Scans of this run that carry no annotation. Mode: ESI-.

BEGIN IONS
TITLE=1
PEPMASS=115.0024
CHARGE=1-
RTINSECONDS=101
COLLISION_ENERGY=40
71.013 100
75.774 10
82.275 10
82.407 12
98.377 12
115.004 21
END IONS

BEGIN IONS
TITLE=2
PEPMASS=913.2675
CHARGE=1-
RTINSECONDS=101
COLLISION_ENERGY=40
81.939 12
102.110 11
104.065 9
146.859 10
215.872 100
300.983 22
372.344 10
END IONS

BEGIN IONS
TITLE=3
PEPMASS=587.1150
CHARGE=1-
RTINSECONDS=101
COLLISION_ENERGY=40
71.013 15
118.966 19
193.807 16
210.995 21
301.006 100
304.121 19
305.023 64
319.039 21
421.068 25
503.170 47
541.117 50
587.115 24
END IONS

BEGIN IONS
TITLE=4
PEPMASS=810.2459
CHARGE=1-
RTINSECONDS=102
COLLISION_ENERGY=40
63.058 27
147.054 28
300.970 89
301.013 100
419.444 30
710.450 62
755.200 32
END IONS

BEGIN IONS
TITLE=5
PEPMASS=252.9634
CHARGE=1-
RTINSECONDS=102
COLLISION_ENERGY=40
71.013 8
72.992 3
96.959 13
115.003 31
133.013 100
218.014 5
252.963 9
END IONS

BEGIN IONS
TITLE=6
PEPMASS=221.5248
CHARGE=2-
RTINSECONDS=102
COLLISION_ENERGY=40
55.018 24
59.013 100
62.529 19
71.013 73
73.029 18
83.013 38
85.028 54
89.024 26
92.995 22
101.023 84
113.002 27
113.024 30
117.020 17
129.019 23
131.035 23
159.031 17
161.047 30
301.002 73
END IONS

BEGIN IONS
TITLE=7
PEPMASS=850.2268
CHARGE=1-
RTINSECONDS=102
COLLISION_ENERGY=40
62.547 23
113.721 11
300.992 100
490.102 12
709.642 26
END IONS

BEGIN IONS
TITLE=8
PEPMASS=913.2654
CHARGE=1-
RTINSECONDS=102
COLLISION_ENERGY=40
220.985 72
301.011 100
313.110 70
331.881 72
368.314 78
577.714 72
874.009 72
END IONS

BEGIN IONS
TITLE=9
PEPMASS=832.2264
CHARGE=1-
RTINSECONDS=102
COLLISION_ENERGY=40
159.027 11
165.982 8
168.834 9
229.942 8
263.716 10
300.962 20
301.004 100
717.183 32
END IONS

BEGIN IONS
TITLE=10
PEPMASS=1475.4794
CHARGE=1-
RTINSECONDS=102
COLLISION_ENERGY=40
300.986 100
506.954 12
710.119 31
1475.468 63
END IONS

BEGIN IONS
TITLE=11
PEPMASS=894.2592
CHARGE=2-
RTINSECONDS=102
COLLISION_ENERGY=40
132.862 32
161.264 33
212.267 29
221.550 63
221.571 52
300.903 30
300.962 66
301.019 100
312.573 28
382.685 29
579.419 35
644.885 34
END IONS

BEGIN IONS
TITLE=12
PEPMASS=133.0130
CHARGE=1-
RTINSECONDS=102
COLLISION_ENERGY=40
70.543 100
79.356 78
97.988 96
108.889 96
END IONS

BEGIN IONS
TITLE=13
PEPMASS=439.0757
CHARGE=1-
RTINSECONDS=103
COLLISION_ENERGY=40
78.958 31
96.960 96
96.969 100
301.001 4
END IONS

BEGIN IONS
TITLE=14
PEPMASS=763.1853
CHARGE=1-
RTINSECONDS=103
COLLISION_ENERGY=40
78.958 34
96.959 100
96.969 45
193.057 7
193.077 6
201.766 5
300.974 24
301.016 14
392.315 7
710.241 9
END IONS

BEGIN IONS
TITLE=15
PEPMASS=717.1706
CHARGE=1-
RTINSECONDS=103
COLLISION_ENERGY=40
87.008 74
157.156 28
161.196 27
168.883 26
213.004 100
219.164 95
219.190 59
230.048 27
235.936 25
436.809 27
493.235 30
503.161 30
576.563 40
END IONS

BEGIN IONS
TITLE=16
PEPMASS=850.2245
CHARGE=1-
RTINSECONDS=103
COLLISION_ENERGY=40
125.966 18
136.057 17
157.074 22
300.991 100
371.996 20
670.906 21
729.602 18
END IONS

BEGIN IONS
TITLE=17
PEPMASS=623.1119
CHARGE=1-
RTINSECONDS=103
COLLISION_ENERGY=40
67.888 14
79.057 19
89.024 17
96.959 70
119.035 25
218.019 100
240.939 19
300.986 29
503.169 23
END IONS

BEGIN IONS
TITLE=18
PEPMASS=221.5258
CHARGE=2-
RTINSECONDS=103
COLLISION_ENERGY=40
55.018 24
59.013 80
62.549 24
71.013 46
72.992 21
83.013 40
85.029 39
92.995 45
101.023 66
113.002 37
113.025 37
122.894 18
129.019 27
131.035 19
159.030 20
161.045 19
206.022 23
300.992 100
END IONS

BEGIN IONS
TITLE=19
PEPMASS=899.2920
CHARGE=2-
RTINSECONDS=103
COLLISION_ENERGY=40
131.189 25
216.770 97
216.797 100
231.601 25
300.971 44
301.011 45
370.382 20
764.066 25
962.489 24
1230.069 30
END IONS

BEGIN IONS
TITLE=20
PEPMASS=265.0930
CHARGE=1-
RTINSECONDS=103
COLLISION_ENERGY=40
51.978 11
59.013 37
63.990 12
71.013 36
85.029 24
88.051 12
89.024 28
96.960 14
115.003 19
119.036 13
152.895 16
265.097 100
END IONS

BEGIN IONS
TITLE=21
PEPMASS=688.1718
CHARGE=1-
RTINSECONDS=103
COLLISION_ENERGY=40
62.182 13
62.509 29
64.423 13
72.383 15
108.622 14
110.448 15
122.242 15
170.124 14
206.126 15
301.001 100
END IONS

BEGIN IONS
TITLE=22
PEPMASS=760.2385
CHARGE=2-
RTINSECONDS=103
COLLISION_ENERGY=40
123.003 28
135.133 30
181.138 30
221.545 59
221.566 65
300.951 39
301.008 100
338.157 26
931.632 34
1296.589 26
1314.758 34
1333.283 33
1467.564 26
END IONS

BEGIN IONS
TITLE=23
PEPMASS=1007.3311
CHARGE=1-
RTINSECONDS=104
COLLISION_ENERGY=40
71.013 21
89.023 19
300.972 76
301.015 51
495.491 21
503.162 100
709.700 26
END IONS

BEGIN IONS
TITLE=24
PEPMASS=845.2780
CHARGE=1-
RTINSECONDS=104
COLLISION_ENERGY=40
176.973 14
196.226 14
300.995 100
419.896 17
709.946 17
710.082 25
END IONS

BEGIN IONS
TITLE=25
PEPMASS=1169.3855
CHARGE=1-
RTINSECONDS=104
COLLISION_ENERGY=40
163.963 12
215.946 100
292.944 11
300.989 32
665.220 20
851.031 11
881.099 12
END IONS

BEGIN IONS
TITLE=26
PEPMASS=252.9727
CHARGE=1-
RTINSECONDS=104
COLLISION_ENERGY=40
71.013 8
72.992 3
96.959 16
115.003 34
133.013 100
END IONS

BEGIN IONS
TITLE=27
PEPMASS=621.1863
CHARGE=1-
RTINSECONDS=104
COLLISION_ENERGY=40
84.091 44
117.019 100
196.796 53
300.975 84
END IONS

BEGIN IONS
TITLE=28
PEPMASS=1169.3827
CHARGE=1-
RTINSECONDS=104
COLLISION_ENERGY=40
215.945 100
223.838 9
300.976 17
665.224 17
END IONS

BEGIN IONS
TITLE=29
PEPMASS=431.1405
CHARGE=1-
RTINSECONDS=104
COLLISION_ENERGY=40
88.988 13
89.023 100
131.002 12
214.208 14
214.245 29
222.974 14
301.007 25
341.114 30
END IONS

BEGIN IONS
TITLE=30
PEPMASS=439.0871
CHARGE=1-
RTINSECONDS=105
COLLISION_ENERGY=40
78.958 29
96.960 100
96.969 92
202.953 3
215.827 7
215.854 3
244.962 2
300.990 3
304.987 4
439.085 7
END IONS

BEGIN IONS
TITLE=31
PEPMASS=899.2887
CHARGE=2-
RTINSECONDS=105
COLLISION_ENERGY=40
130.195 13
179.054 15
300.991 100
307.705 14
710.822 29
710.941 17
END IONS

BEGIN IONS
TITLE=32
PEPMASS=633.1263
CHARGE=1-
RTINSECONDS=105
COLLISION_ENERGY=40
300.989 100
321.801 21
326.253 18
511.110 18
END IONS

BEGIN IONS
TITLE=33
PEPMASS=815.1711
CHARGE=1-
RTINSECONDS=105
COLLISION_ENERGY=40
102.027 21
204.833 22
241.976 22
300.988 100
END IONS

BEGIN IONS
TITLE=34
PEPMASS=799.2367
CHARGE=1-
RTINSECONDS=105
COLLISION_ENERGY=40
115.003 15
122.855 15
133.004 13
133.013 61
153.932 13
300.989 100
378.135 13
518.928 13
709.723 23
END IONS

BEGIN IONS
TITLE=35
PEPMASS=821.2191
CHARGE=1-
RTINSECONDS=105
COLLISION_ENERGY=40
94.033 19
133.013 24
300.965 60
301.008 100
528.554 18
710.446 32
795.808 20
END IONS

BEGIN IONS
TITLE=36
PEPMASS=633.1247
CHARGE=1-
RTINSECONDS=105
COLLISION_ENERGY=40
57.081 22
78.959 25
114.043 23
128.035 28
301.004 100
467.050 24
END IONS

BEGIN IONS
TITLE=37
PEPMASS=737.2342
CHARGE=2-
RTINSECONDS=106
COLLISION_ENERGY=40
216.200 76
216.227 100
256.203 24
300.980 54
301.016 18
556.583 19
737.230 47
842.257 22
END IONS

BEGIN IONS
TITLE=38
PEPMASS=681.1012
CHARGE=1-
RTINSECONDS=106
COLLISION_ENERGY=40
236.954 30
300.966 43
301.008 100
362.075 23
646.202 24
END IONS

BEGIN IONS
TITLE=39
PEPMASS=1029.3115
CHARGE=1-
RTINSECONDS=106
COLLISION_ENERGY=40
301.000 100
468.698 18
710.954 33
756.167 19
790.406 20
END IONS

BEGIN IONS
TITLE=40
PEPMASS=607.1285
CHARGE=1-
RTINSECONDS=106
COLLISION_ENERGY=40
59.013 28
102.957 14
103.002 54
127.074 10
300.984 100
END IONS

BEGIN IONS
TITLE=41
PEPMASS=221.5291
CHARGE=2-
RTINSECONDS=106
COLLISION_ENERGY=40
55.018 33
59.013 82
62.475 57
71.013 82
73.029 31
75.008 34
83.013 54
85.029 75
92.996 75
101.024 75
113.002 50
113.024 59
129.020 52
131.035 37
178.951 37
192.931 37
206.024 39
300.979 100
END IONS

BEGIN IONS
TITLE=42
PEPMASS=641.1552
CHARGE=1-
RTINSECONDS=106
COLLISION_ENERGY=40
56.950 21
99.865 24
133.898 23
159.143 23
181.193 26
268.164 22
300.984 100
641.161 66
END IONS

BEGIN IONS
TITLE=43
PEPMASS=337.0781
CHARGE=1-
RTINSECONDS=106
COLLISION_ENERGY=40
50.954 7
113.995 11
115.004 8
158.835 7
174.017 11
174.978 7
277.060 21
300.975 11
337.078 100
END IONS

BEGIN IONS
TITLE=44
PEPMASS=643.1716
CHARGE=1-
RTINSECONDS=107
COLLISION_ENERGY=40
55.414 8
58.296 8
175.025 9
178.421 8
215.870 100
301.010 12
END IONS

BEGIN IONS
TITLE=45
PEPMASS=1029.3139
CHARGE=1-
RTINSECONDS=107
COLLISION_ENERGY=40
300.993 100
324.230 16
372.359 18
525.148 28
709.522 29
END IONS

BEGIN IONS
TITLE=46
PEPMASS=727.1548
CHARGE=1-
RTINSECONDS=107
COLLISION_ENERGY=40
146.085 29
300.967 61
301.009 100
681.267 31
END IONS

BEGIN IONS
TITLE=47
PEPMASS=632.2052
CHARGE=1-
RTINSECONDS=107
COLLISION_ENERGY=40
50.436 30
62.470 37
63.139 28
82.296 33
82.446 28
82.813 28
84.438 31
92.258 30
94.380 28
117.214 31
117.538 28
128.036 91
163.394 31
213.420 34
221.547 66
221.570 64
231.601 33
300.991 100
END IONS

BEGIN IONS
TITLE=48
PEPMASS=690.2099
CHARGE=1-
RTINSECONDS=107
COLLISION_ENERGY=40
89.013 15
211.789 16
213.817 19
300.986 100
END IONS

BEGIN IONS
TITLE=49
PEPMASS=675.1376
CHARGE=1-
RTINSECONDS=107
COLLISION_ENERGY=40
127.862 8
133.015 16
135.050 8
176.991 9
300.982 100
301.024 11
END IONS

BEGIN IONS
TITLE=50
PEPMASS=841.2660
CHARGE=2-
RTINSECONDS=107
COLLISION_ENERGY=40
215.574 8
215.596 100
266.994 8
300.969 11
301.005 23
433.663 9
663.257 8
1249.003 10
END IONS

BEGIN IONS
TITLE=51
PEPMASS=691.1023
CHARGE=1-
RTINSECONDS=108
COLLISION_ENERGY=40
77.989 26
133.015 30
143.941 20
159.201 26
219.967 100
243.300 18
421.029 24
478.380 27
490.860 23
END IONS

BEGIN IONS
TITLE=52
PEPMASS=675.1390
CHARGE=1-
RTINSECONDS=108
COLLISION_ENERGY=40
135.892 27
150.130 23
300.976 100
301.017 47
END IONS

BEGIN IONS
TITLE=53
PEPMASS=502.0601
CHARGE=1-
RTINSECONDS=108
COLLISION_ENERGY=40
78.958 32
89.951 15
111.032 16
115.003 33
133.013 100
184.034 15
188.801 16
199.795 18
213.774 30
214.237 16
294.278 16
300.978 28
301.029 15
346.059 30
413.669 20
502.063 20
END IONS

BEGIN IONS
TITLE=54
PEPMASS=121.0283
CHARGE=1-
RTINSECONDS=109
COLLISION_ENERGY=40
50.847 5
62.394 11
99.769 5
111.298 5
121.028 100
END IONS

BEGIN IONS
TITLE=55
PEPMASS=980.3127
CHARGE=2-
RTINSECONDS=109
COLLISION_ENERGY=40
187.613 15
276.767 14
300.983 100
467.080 15
709.666 32
1840.540 18
END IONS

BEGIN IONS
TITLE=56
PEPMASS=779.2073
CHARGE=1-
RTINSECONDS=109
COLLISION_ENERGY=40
300.973 100
301.016 49
470.088 15
526.563 17
710.419 24
END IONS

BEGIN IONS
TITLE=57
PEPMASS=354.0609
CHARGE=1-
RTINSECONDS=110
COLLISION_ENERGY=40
80.965 33
101.941 11
128.036 14
143.047 32
148.943 11
179.047 26
193.062 12
225.020 19
301.006 45
336.059 16
354.062 100
END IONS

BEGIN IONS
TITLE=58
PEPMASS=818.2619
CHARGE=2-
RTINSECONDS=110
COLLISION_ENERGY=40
149.845 19
171.125 18
301.006 100
394.069 18
560.422 22
709.557 42
818.257 36
END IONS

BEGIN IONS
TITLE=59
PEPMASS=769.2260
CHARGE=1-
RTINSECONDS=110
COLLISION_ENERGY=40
68.926 44
151.867 40
220.190 62
220.215 100
398.685 38
400.268 47
445.069 39
449.784 47
464.509 43
680.063 43
END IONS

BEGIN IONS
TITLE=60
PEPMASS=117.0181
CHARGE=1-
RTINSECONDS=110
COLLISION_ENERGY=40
58.033 89
68.048 90
94.953 100
END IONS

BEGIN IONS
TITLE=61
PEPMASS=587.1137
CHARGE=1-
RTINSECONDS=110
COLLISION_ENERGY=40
118.966 14
247.260 13
300.990 100
303.226 15
305.021 19
396.043 15
465.844 13
479.467 14
541.122 21
END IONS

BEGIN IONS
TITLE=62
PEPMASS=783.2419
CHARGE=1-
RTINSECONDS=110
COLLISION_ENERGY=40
55.557 12
62.380 12
75.743 12
117.019 15
119.201 11
157.376 13
217.388 100
300.975 22
301.009 22
364.574 14
END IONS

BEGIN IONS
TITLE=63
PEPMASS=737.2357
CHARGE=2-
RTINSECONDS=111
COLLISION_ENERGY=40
127.642 16
149.986 18
158.627 21
169.221 17
185.659 16
216.925 100
216.951 35
301.000 43
310.637 17
326.443 17
355.514 17
737.238 60
1055.883 21
1414.517 21
END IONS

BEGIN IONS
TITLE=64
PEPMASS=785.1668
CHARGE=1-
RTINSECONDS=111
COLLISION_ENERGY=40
67.948 30
106.007 24
300.976 100
380.667 27
394.674 28
END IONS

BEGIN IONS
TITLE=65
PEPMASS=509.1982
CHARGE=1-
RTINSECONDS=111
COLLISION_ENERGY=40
52.068 13
77.881 14
166.996 17
194.031 13
300.975 100
301.017 37
445.182 71
END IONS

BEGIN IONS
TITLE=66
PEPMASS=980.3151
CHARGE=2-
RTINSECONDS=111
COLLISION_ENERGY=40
179.845 10
215.835 100
300.971 12
301.006 20
311.366 11
727.050 11
952.392 13
980.309 22
END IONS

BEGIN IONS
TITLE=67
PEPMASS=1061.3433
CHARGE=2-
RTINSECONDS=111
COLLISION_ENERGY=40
221.550 39
221.571 45
300.996 100
351.039 20
1781.763 25
END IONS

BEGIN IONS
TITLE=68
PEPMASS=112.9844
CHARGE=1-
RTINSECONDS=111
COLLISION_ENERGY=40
56.525 100
66.131 95
72.799 97
END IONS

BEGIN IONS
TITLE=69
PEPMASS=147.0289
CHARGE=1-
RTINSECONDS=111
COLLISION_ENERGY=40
56.965 71
61.537 66
62.364 100
62.368 78
83.918 69
95.901 62
105.528 70
END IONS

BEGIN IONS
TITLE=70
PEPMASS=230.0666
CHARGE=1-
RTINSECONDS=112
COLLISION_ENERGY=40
66.015 25
82.029 43
98.024 93
99.925 56
102.056 85
116.071 26
159.092 33
168.067 54
202.059 34
212.058 90
230.069 100
END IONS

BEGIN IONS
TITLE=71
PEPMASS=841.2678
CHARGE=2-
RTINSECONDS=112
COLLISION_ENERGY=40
137.786 12
194.021 11
216.228 100
242.609 10
300.976 28
301.010 16
351.309 12
447.296 13
471.799 12
515.328 12
783.231 14
END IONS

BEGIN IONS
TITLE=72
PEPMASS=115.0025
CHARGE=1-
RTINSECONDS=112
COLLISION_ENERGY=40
71.013 100
79.990 34
80.002 42
85.993 31
END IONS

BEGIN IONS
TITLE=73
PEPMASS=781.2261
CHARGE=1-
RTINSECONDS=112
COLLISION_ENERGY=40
115.003 36
301.005 100
417.830 19
432.149 16
709.852 40
END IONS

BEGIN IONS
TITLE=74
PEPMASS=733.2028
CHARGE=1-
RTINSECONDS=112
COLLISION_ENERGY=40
62.961 7
75.047 9
99.877 7
214.141 23
214.167 100
300.968 14
301.007 18
320.072 8
550.211 8
701.450 9
END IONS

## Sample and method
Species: Triticum aestivum
Mass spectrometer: Thermo Q Exactive HF-X Orbitrap
Study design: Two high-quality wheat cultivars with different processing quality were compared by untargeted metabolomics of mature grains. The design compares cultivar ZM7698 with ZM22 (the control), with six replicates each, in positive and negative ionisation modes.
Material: grain
Strain: Zhoumai 22
Extract: 80% methanol
Method: negative polarity, C18
Sample: sample source: wheat grains
Title: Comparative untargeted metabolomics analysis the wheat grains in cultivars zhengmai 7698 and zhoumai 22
